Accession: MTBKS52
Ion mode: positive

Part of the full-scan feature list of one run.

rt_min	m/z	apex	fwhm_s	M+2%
17.22	616.565	4.9e1	3	-
17.22	595.588	4.3e1	11	-
17.22	560.516	3.7e1	5	-
17.22	535.494	2.8e1	10	-
17.22	705.507	2.2e1	12	-
17.22	504.444	1.9e1	5	-
17.22	111.017	1.5e1	17	-
17.23	385.291	3.8e1	7	-
17.23	413.279	3.8e1	6	-
17.23	217.101	2.5e1	5	-
17.23	505.445	2.2e1	4	-
17.23	543.449	1.7e1	9	-
17.23	682.608	1.6e1	6	-
17.23	538.526	6.0e1	26	-
17.23	550.533	5.4e1	5	-
17.23	443.329	4.9e1	13	-
17.23	591.559	3.6e1	6	-
17.23	518.458	3.3e1	9	-
17.23	577.543	2.8e1	4	-
17.23	391.285	2.3e1	11	-
17.23	509.469	2.2e1	7	-
17.23	444.343	1.6e1	6	-
17.24	554.563	4.7e1	7	-
17.24	567.558	3.8e1	5	-
17.24	665.669	2.6e1	9	-
17.24	371.264	2.5e1	4	-
17.24	670.604	2.4e1	4	-
17.24	583.472	1.4e1	4	-
17.24	105.955	1.2e1	10	-
17.25	487.363	4.6e1	9	-
17.25	602.563	4.6e1	4	-
17.25	419.315	3.8e1	5	-
17.25	265.962	2.2e1	10	-
17.25	506.463	2.2e1	5	-
17.25	612.544	2.1e1	4	-
17.25	728.691	2.0e1	3	-
17.25	542.565	1.9e1	4	-
17.25	495.453	1.7e1	3	-
17.26	445.312	5.4e1	6	-
17.26	562.535	5.3e1	12	-
17.26	630.578	5.3e1	4	-
17.26	399.307	5.2e1	17	-
17.26	660.632	5.1e1	7	-
17.26	548.510	5.0e1	14	-
17.26	672.640	3.3e1	3	-
17.26	492.447	2.8e1	2	-
17.26	704.692	2.4e1	4	-
17.26	533.360	2.4e1	5	-
17.26	545.471	1.6e1	3	-
17.26	136.023	1.4e1	4	-
17.26	304.975	1.3e1	10	-
17.27	638.654	4.5e1	6	-
17.27	635.627	4.1e1	10	-
17.27	531.367	3.0e1	3	-
17.27	714.235	2.8e1	6	-
17.27	571.475	2.5e1	9	-
17.27	688.204	2.5e1	6	-
17.27	124.086	1.6e1	6	-
17.27	710.678	1.3e1	4	-
17.27	490.435	1.1e1	3	-
17.28	611.615	3.7e1	3	-
17.28	355.279	3.4e1	9	-
17.28	601.529	2.8e1	5	-
17.28	673.621	2.5e1	4	-
17.28	702.224	2.4e1	6	-
17.28	422.373	2.1e1	5	-
17.28	513.411	1.5e1	3	-
17.28	124.083	1.3e1	6	-
17.28	141.957	1.2e1	6	-
17.28	524.513	5.3e1	35	-
17.28	540.542	4.7e1	5	-
17.28	712.227	4.4e1	5	-
17.28	588.544	4.1e1	9	-
17.28	441.299	3.5e1	4	-
17.28	371.271	3.1e1	5	-
17.28	690.154	3.0e1	5	-
17.28	555.561	3.0e1	3	-
17.28	528.425	2.3e1	8	-
17.29	700.208	6.1e1	4	-
17.29	568.571	5.8e1	5	-
17.29	701.209	4.6e1	5	-
17.29	567.570	3.0e1	4	-
17.29	684.622	2.9e1	6	-
17.29	563.520	2.8e1	5	-
17.29	491.420	2.0e1	18	-
17.29	677.692	1.8e1	6	-
17.29	705.144	1.7e1	8	-
17.29	527.529	1.4e1	4	-
17.29	722.747	1.2e1	5	-
17.29	744.732	1.2e1	5	-
17.30	413.267	3.9e1	5	-
17.30	385.297	3.4e1	5	-
17.30	217.106	3.3e1	3	-
17.30	551.524	3.0e1	6	-
17.30	702.680	2.9e1	4	-
17.30	692.695	2.4e1	4	-
17.30	575.529	2.2e1	3	-
17.30	620.447	1.7e1	4	-
17.30	705.696	1.5e1	2	-
17.31	564.547	6.2e1	4	-
17.31	687.201	4.7e1	9	-
17.31	660.643	4.3e1	4	-
17.31	529.430	2.8e1	8	-
17.31	103.955	2.6e1	5	-
17.31	495.460	1.8e1	5	-
17.31	341.258	1.7e1	3	-
17.31	750.710	1.3e1	4	-
17.31	420.316	1.1e1	4	-
17.32	536.502	5.0e1	4	-
17.32	644.608	4.8e1	8	-
17.32	534.494	4.2e1	3	-
17.32	637.635	3.6e1	5	-
17.32	553.559	3.4e1	4	-
17.32	102.127	3.3e1	15	-
17.32	494.459	2.8e1	6	-
17.32	651.666	2.5e1	8	-
17.32	527.412	2.2e1	5	-
17.32	557.464	2.0e1	6	-
17.32	513.519	1.7e1	8	-
17.32	408.365	1.5e1	7	-
17.32	105.954	1.5e1	3	-
17.33	182.190	5.5e1	25	-
17.33	146.980	5.4e1	12	-
17.33	658.619	4.6e1	3	-
17.33	674.654	4.3e1	7	-
17.33	609.604	4.3e1	7	-
17.33	633.606	4.1e1	6	-
17.33	443.336	4.1e1	11	-
17.33	751.519	2.9e1	3	-
17.33	617.569	2.7e1	4	-
17.33	569.581	2.5e1	3	-
17.33	575.409	2.4e1	4	-
17.33	452.405	1.7e1	4	-
17.34	628.553	4.1e1	4	-
17.34	581.582	4.0e1	4	-
17.34	523.488	2.9e1	10	-
17.34	589.532	2.8e1	8	-
17.34	639.633	2.1e1	4	-
17.34	504.443	1.7e1	4	-
17.34	681.686	1.2e1	4	-
17.34	550.523	6.1e1	10	-
17.34	566.565	5.4e1	4	-
17.34	508.476	3.6e1	22	-
17.34	341.264	2.3e1	4	-
17.34	686.426	2.1e1	6	-
17.34	720.549	2.1e1	2	-
17.34	555.569	2.0e1	4	-
17.35	565.543	4.2e1	5	-
17.35	542.558	2.6e1	3	-
17.35	406.332	2.6e1	4	-
17.35	493.441	2.3e1	6	-
17.35	525.522	2.3e1	10	-
17.35	533.356	1.5e1	3	-
17.36	587.523	2.7e1	6	-
17.36	675.651	2.6e1	6	-
17.37	579.557	5.2e1	10	-
17.37	103.958	2.8e1	10	-
17.37	339.350	2.7e1	6	-
17.37	584.596	2.7e1	4	-
17.37	265.966	2.3e1	7	-
17.37	485.375	1.7e1	7	-
17.38	602.559	4.2e1	4	-
17.38	574.523	3.8e1	15	-
17.38	561.506	3.1e1	6	-
17.38	533.480	2.8e1	4	-
17.38	513.409	1.3e1	7	-
17.39	618.593	5.9e1	9	-
17.39	313.232	3.4e1	8	-
17.39	586.524	2.9e1	3	-
17.39	527.524	2.5e1	4	-
17.39	692.707	2.4e1	6	-
17.39	102.090	2.4e1	11	-
17.39	503.420	2.1e1	4	-
17.39	568.578	6.1e1	4	-
17.39	610.620	6.1e1	35	-
17.39	401.283	4.1e1	6	-
17.39	647.623	2.7e1	5	-
17.40	602.551	4.9e1	10	-
17.40	548.509	4.8e1	7	-
17.40	595.594	4.4e1	13	-
17.40	510.501	4.3e1	4	-
17.40	664.666	4.2e1	14	-
17.40	663.646	3.6e1	3	-
17.40	546.488	3.6e1	7	-
17.40	558.492	2.5e1	9	-
17.40	500.515	1.4e1	4	-
17.40	147.929	1.2e1	5	-
17.41	624.633	5.5e1	5	-
17.41	605.563	3.7e1	5	-
17.41	505.447	2.6e1	6	-
17.41	366.309	1.4e1	13	-
17.41	709.722	1.1e1	5	-
17.42	616.575	5.5e1	9	-
17.42	662.644	4.3e1	6	-
17.42	551.529	3.4e1	6	-
17.42	709.516	3.1e1	6	-
17.42	704.684	3.1e1	9	-
17.42	498.497	2.5e1	9	-
17.42	716.695	2.4e1	5	-
17.42	124.086	1.4e1	8	-
